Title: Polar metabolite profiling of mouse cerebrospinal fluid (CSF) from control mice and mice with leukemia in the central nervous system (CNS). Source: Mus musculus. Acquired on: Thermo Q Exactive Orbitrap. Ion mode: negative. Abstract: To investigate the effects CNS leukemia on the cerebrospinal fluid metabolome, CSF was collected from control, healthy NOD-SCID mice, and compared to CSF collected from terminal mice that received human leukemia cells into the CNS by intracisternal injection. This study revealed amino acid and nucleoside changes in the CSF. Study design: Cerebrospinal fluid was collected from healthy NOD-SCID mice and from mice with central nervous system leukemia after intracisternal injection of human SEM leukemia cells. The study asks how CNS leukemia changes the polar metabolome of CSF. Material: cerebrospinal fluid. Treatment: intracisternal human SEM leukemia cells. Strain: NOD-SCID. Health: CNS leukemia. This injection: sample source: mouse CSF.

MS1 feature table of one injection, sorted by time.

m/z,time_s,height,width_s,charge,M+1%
105.023,657,1.6e6,5,-,-
376.999,657,1.5e6,3,-,-
381.049,657,1.4e6,3,-,-
363.038,657,1.3e6,5,-,-
407.009,657,1.3e6,6,-,-
249.042,657,1.1e6,8,-,-
146.009,657,9.8e5,10,-,-
321.985,657,8.6e5,3,-,-
110.991,657,8.2e5,14,-,-
146.994,657,7.7e5,11,-,-
333.019,657,7.7e5,4,-,-
74.025,657,7.5e5,16,-,-
294.083,657,7.3e5,3,-,-
492.942,657,7.1e5,3,-,-
221.030,657,6.5e5,6,-,-
229.959,657,6.4e5,8,-,-
274.057,657,6.4e5,4,-,-
181.061,657,6.4e5,8,-,-
120.067,657,6.3e5,18,-,-
244.046,657,6.2e5,11,-,-
269.039,657,5.8e5,4,-,-
177.040,657,5.8e5,25,-,-
297.883,657,5.8e5,5,-,-
458.040,657,5.8e5,4,-,-
155.035,657,4.8e5,10,-,-
135.986,657,4.7e5,11,-,-
407.028,659,4.0e6,13,1,15
452.049,659,2.5e6,11,1,15
426.982,659,1.6e6,8,-,-
277.037,659,1.1e6,8,-,-
149.009,659,9.5e5,8,-,-
406.031,659,8.3e5,10,-,-
197.977,659,8.0e5,14,-,-
497.059,659,5.3e5,10,-,-
218.039,659,5.2e5,8,-,-
193.062,659,5.0e5,21,-,-
105.049,659,4.7e5,10,-,-
135.024,660,4.7e6,8,-,-
198.004,660,1.4e6,14,-,-
459.000,660,6.1e5,8,-,-
156.030,660,5.5e5,16,-,-
361.089,662,2.0e6,13,-,-
421.997,662,6.1e5,5,-,-
536.959,662,5.6e5,10,-,-
381.038,662,5.4e5,5,-,-
232.046,662,4.8e5,5,-,-
261.025,663,2.0e6,12,1,11
616.996,663,5.3e5,14,-,-
134.987,663,2.6e6,22,-,-
135.040,663,1.4e6,14,-,-
527.069,663,8.5e5,17,-,-
504.960,663,4.7e5,6,-,-
209.019,665,5.0e6,17,-,-
437.019,665,4.9e6,27,-,-
416.041,665,2.7e6,18,-,-
135.038,665,1.6e6,22,-,-
135.013,665,1.4e6,6,-,-
312.065,665,1.3e6,13,-,-
207.024,665,1.2e6,10,-,-
135.019,665,1.1e6,8,-,-
648.009,665,1.0e6,12,-,-
89.006,665,9.9e5,19,-,-
422.985,665,9.0e5,29,-,-
228.984,665,7.0e5,21,-,-
206.935,665,5.7e5,21,-,-
422.794,665,5.5e5,20,-,-
438.982,666,3.8e6,13,-,-
647.006,666,3.5e6,13,-,-
457.995,666,1.1e6,17,-,-
135.048,666,1.0e6,11,-,-
417.041,666,8.7e5,11,-,-
180.059,666,5.0e5,24,-,-
438.008,666,4.7e5,10,-,-
207.007,668,2.2e6,11,-,-
207.004,668,2.0e6,17,-,-
438.023,668,1.2e6,5,-,-
295.067,668,1.0e6,11,-,-
437.006,668,9.3e5,18,-,-
602.987,668,7.8e5,5,-,-
207.094,668,6.1e5,19,-,-
357.047,668,5.9e5,5,-,-
396.972,668,5.5e5,3,-,-
362.084,668,5.1e5,25,-,-
272.041,668,4.7e5,10,-,-
135.037,670,3.7e6,19,-,-
135.071,670,3.2e6,14,-,-
307.048,670,2.9e6,26,-,-
378.037,670,2.6e6,33,-,-
279.053,670,2.6e6,30,1,14
157.012,670,1.8e6,21,-,-
534.970,670,1.8e6,18,1,24
255.015,670,1.0e6,15,-,-
306.052,670,8.7e5,10,-,-
105.757,670,7.6e5,30,-,-
423.253,670,7.1e5,12,-,-
439.986,670,7.1e5,13,-,-
377.073,670,4.9e5,23,-,-
456.993,671,5.5e6,22,-,-
426.030,671,2.3e6,29,-,-
164.056,671,2.2e6,13,-,-
197.009,671,2.2e6,19,-,-
171.030,671,2.1e6,22,-,-
380.036,671,1.7e6,20,-,-
359.063,671,5.8e5,8,-,-
104.035,673,3.6e6,13,-,-
71.014,673,1.6e6,161,-,-
363.068,673,1.5e6,19,-,-
315.036,673,1.2e6,12,-,-
345.047,673,5.3e5,8,-,-
185.004,673,5.0e5,13,-,-
236.041,673,4.7e5,5,-,-
176.020,674,3.6e6,13,-,-
422.999,674,1.3e6,30,-,-
279.036,674,1.2e6,20,-,-
105.023,674,8.5e5,13,-,-
208.046,674,7.7e5,8,-,-
257.981,674,7.2e5,4,-,-
333.047,674,6.2e5,11,-,-
335.063,674,5.1e5,16,-,-
423.070,676,5.0e5,29,-,-
229.035,676,1.6e6,13,-,-
253.035,676,7.5e5,10,-,-
153.019,676,6.2e5,21,-,-
422.788,676,5.5e5,12,-,-
207.007,678,8.3e5,10,-,-
332.063,678,8.1e5,15,-,-
310.050,678,6.0e5,12,-,-
160.062,678,6.0e5,29,-,-
112.040,678,5.4e5,29,-,-
164.035,678,4.8e5,32,-,-
291.083,679,8.7e5,12,-,-
325.021,679,7.3e5,12,-,-
265.056,679,7.0e5,10,-,-
132.030,679,6.3e5,6,-,-
257.030,679,6.0e5,10,-,-
156.030,679,5.6e5,18,-,-
320.031,679,4.7e5,10,-,-
543.095,680,1.0e6,9,-,-
335.073,681,5.2e6,13,1,14
309.046,681,3.9e6,18,-,-
261.948,681,2.4e6,11,-,-
465.033,681,1.5e6,12,-,-
135.074,681,9.8e5,11,-,-
310.989,681,5.5e5,28,-,-
271.046,681,5.0e5,18,-,-
257.982,682,3.1e6,5,-,-
364.991,682,2.8e6,5,-,-
228.997,682,2.7e6,7,-,-
602.988,682,2.5e6,5,-,-
350.042,682,1.3e6,30,-,-
416.947,682,1.1e6,4,-,-
350.975,682,9.7e5,5,-,-
459.001,682,9.1e5,5,-,-
363.058,682,4.9e5,11,-,-
127.004,682,4.8e6,96,-,-
249.025,682,4.0e6,11,1,10
317.015,682,1.9e6,13,-,-
267.036,682,1.8e6,14,-,-
185.009,682,7.9e5,24,-,-
303.083,682,6.8e5,11,-,-
130.051,682,5.4e5,35,-,-
351.038,684,6.1e6,37,1,11
362.993,684,3.9e6,5,-,-
275.013,684,3.0e6,5,1,17
305.052,684,2.0e6,63,-,-
426.937,684,1.6e6,6,-,-
396.971,684,7.4e5,6,-,-
197.994,684,5.9e5,6,-,-
74.025,684,5.8e5,27,-,-
291.053,684,5.5e5,12,-,-
265.020,684,5.1e5,5,-,-
333.019,684,5.1e5,6,-,-
337.048,685,7.4e5,11,-,-
483.043,685,6.1e5,13,-,-
135.025,686,3.7e6,8,-,-
221.030,686,1.3e6,19,-,-
245.030,686,1.2e6,22,-,-
259.022,686,8.6e5,9,-,-
197.996,686,7.7e5,10,-,-
184.986,686,7.4e5,14,-,-
142.051,686,6.9e5,155,-,-
201.052,686,6.4e5,10,-,-
162.041,686,5.9e5,16,-,-
278.057,686,5.6e5,5,-,-
156.996,686,5.4e5,6,-,-
139.051,686,5.2e5,14,-,-
261.966,686,5.0e5,19,-,-
375.058,687,8.2e5,15,-,-
341.073,688,3.7e6,12,1,17
239.004,689,7.9e5,13,-,-
357.046,689,6.8e5,15,-,-
306.985,690,5.8e6,5,1,13
362.993,690,3.4e6,5,-,-
364.991,690,2.3e6,5,1,15
257.981,690,2.1e6,5,1,15
275.013,690,2.1e6,5,1,12
426.937,690,1.4e6,5,-,-
602.988,690,1.0e6,3,-,-
259.984,690,7.1e5,5,-,-
416.947,690,6.1e5,6,-,-
204.051,690,1.6e6,21,-,-
360.058,690,6.5e5,13,1,8
125.036,690,5.3e5,96,-,-
206.031,692,2.0e6,14,-,-
134.046,692,1.5e6,18,-,-
403.032,692,7.5e5,19,-,-
119.002,692,7.2e5,13,-,-
219.032,692,5.7e5,13,-,-
245.994,694,4.5e6,9,-,-
135.025,694,2.4e6,11,-,-
291.017,694,2.2e6,12,1,10
80.965,694,1.6e6,279,-,-
201.004,694,1.5e6,19,-,-
280.961,694,1.1e6,8,-,-
262.025,694,1.0e6,10,-,-
421.043,694,9.2e5,19,-,-
366.068,694,8.7e5,19,-,-
118.994,694,8.3e5,5,-,-
134.988,694,8.0e5,14,-,-
339.057,694,7.4e5,18,-,-
203.000,694,6.6e5,10,-,-
153.990,694,6.3e5,6,-,-
289.068,694,5.5e5,4,-,-
234.062,695,4.8e6,11,-,-
263.022,695,4.0e6,11,-,-
197.995,695,7.2e5,37,-,-
396.971,695,6.8e5,4,-,-
182.046,695,6.0e5,35,-,-
336.077,695,5.7e5,13,-,-
290.020,695,5.5e5,11,-,-
248.995,695,4.8e5,8,-,-
149.009,697,4.6e6,13,-,-
72.993,697,2.0e6,19,-,-
368.977,697,1.5e6,12,-,-
121.003,697,1.4e6,13,-,-
277.001,697,9.5e5,8,-,-
235.065,697,5.7e5,7,-,-
257.981,698,2.2e6,6,-,-
319.012,698,5.4e5,12,-,-
404.028,698,2.5e6,19,-,-
365.017,698,2.0e6,11,-,-
292.068,698,9.5e5,24,-,-
316.012,698,8.6e5,11,-,-
197.977,698,8.4e5,18,-,-
135.037,698,6.7e5,10,-,-
364.021,698,5.7e5,8,-,-
264.072,698,5.6e5,13,-,-
235.046,698,5.4e5,17,-,-
219.015,700,3.2e6,13,-,-
144.030,700,7.8e5,144,-,-
130.999,700,6.5e5,26,-,-
100.040,702,3.8e6,102,-,-
395.028,702,2.4e6,13,1,14
273.025,702,2.0e6,11,1,9
127.999,702,1.8e6,64,-,-
135.025,702,1.2e6,6,-,-
265.056,702,7.1e5,12,-,-
154.996,702,6.1e5,16,-,-
306.047,702,5.8e5,14,-,-
250.950,702,5.6e5,14,-,-
394.032,702,5.0e5,12,-,-
440.998,703,9.1e5,8,1,18
300.036,703,4.7e5,11,-,-
303.036,703,4.4e6,10,1,12
336.026,703,2.3e6,5,-,-
179.020,703,1.7e6,16,-,-
458.903,703,1.0e6,27,-,-
315.036,703,4.9e5,16,-,-
416.947,705,4.9e6,5,-,-
364.991,705,4.7e6,3,-,-
259.984,705,4.5e6,5,-,-
169.992,705,3.9e6,6,-,-
362.993,705,3.2e6,3,-,-
350.975,705,2.8e6,3,-,-
152.989,705,2.4e6,6,-,-
267.036,705,2.4e6,10,-,-
426.937,705,2.3e6,3,-,-
275.013,705,2.0e6,3,-,-
409.099,705,1.5e6,11,1,18
188.020,705,1.0e6,34,-,-
602.988,705,8.7e5,5,-,-
353.054,705,8.7e5,7,-,-
439.035,705,8.4e5,8,-,-
605.004,705,7.9e5,4,-,-
100.986,705,7.4e5,6,-,-
349.078,705,6.5e5,20,-,-
148.062,705,5.6e5,335,-,-
171.030,705,4.9e5,29,-,-
441.050,706,1.8e6,6,1,15
417.053,706,1.2e6,8,-,-
313.004,706,4.1e6,11,-,-
381.049,706,3.5e6,8,1,12
100.988,706,3.3e6,13,-,-
397.044,706,2.3e6,8,1,17
406.044,706,2.3e6,10,1,18
424.055,706,1.9e6,11,-,-
362.084,706,1.7e6,12,1,13
443.014,706,1.6e6,9,1,15
409.044,706,1.3e6,8,1,7
312.008,706,1.2e6,9,-,-
343.031,706,9.0e5,14,1,23
383.064,706,8.7e5,6,-,-
197.977,706,8.4e5,24,-,-
367.033,706,8.0e5,8,-,-
297.025,706,7.5e5,12,-,-
237.025,706,7.4e5,8,-,-
481.064,706,7.1e5,8,-,-
405.048,706,6.7e5,11,-,-
380.052,706,6.5e5,8,-,-
485.059,706,6.4e5,7,-,-
271.010,706,5.7e5,14,-,-
419.069,706,5.6e5,8,-,-
381.079,706,5.4e5,8,-,-
365.055,706,4.8e5,6,-,-
323.062,706,4.7e5,24,-,-
263.041,708,2.0e6,15,-,-
497.060,708,1.3e6,6,-,-
396.047,708,5.4e5,8,-,-
187.025,708,4.5e6,18,1,8
336.057,708,3.0e6,19,-,-
337.041,708,1.4e6,10,-,-
403.053,708,1.3e6,12,-,-
165.033,708,1.2e6,11,-,-
379.089,708,9.2e5,37,-,-
307.029,708,5.1e5,5,-,-
191.037,708,4.9e5,11,-,-
233.030,708,4.9e5,16,-,-
495.044,708,4.7e5,13,-,-
170.010,710,1.3e6,55,-,-
262.025,710,1.2e6,13,-,-
166.975,710,1.1e6,14,-,-
165.048,710,8.7e5,10,-,-
651.077,710,6.1e5,6,1,17
280.039,710,6.0e5,10,-,-
264.025,710,4.8e5,7,-,-
245.011,711,2.2e6,12,-,-
377.015,711,6.3e5,11,-,-
322.971,711,5.9e6,11,1,10
263.022,711,4.5e6,12,-,-
304.000,711,3.6e6,13,-,-
418.960,711,2.6e6,11,1,15
340.982,711,2.0e6,14,1,16
338.966,711,1.3e6,19,-,-
129.969,711,6.5e5,11,-,-
244.015,711,6.2e5,8,-,-
144.946,711,5.7e5,16,-,-
155.035,711,5.3e5,26,-,-
173.026,711,5.2e5,13,-,-
88.983,711,4.7e5,16,-,-
278.015,713,2.5e6,16,1,10
200.953,713,1.9e6,13,-,-
235.027,713,1.6e6,16,-,-
364.052,713,1.4e6,18,-,-
161.026,713,1.2e6,14,-,-
410.991,713,1.1e6,8,-,-
286.001,713,7.3e5,16,-,-
150.952,713,7.2e5,11,-,-
320.994,713,6.3e5,8,1,28
130.966,713,5.8e5,11,-,-
321.009,713,5.8e5,12,-,-
531.032,713,4.7e5,8,-,-
132.995,714,4.1e6,14,-,-
290.948,714,4.1e6,10,1,15
128.968,714,3.8e6,14,-,-
335.062,714,2.6e6,18,-,-
226.932,714,1.9e6,10,-,-
277.001,714,1.8e6,16,1,3
154.947,714,1.5e6,11,-,-
296.026,714,1.4e6,14,-,-
131.999,714,1.4e6,11,-,-
203.983,714,1.3e6,11,-,-
89.011,714,1.3e6,6,-,-
205.035,714,1.1e6,14,-,-
323.007,714,9.2e5,12,-,-
84.009,714,9.0e5,168,-,-
361.022,714,9.0e5,13,-,-
149.954,714,8.8e5,13,-,-
269.015,714,8.4e5,18,-,-
200.965,714,8.3e5,13,-,-
158.010,714,7.5e5,16,-,-
135.025,714,7.3e5,13,-,-
114.984,714,6.9e5,10,-,-
215.056,714,5.9e5,19,-,-
255.015,714,5.0e5,6,-,-
376.895,715,1.5e6,11,1,15
204.980,716,4.2e6,11,-,-
299.916,716,3.9e6,11,1,24
221.939,716,3.9e6,13,-,-
90.992,716,3.4e6,14,-,-
88.991,716,3.1e6,11,-,-
300.914,716,2.8e6,10,-,-
261.006,716,1.2e6,18,-,-
304.012,716,1.2e6,16,-,-
242.031,716,1.2e6,18,1,13
110.970,716,8.8e5,19,-,-
178.983,716,7.0e5,11,-,-
88.993,716,6.8e5,10,-,-
220.931,716,5.3e5,5,-,-
301.057,716,5.0e5,20,-,-
232.015,719,8.9e5,18,-,-
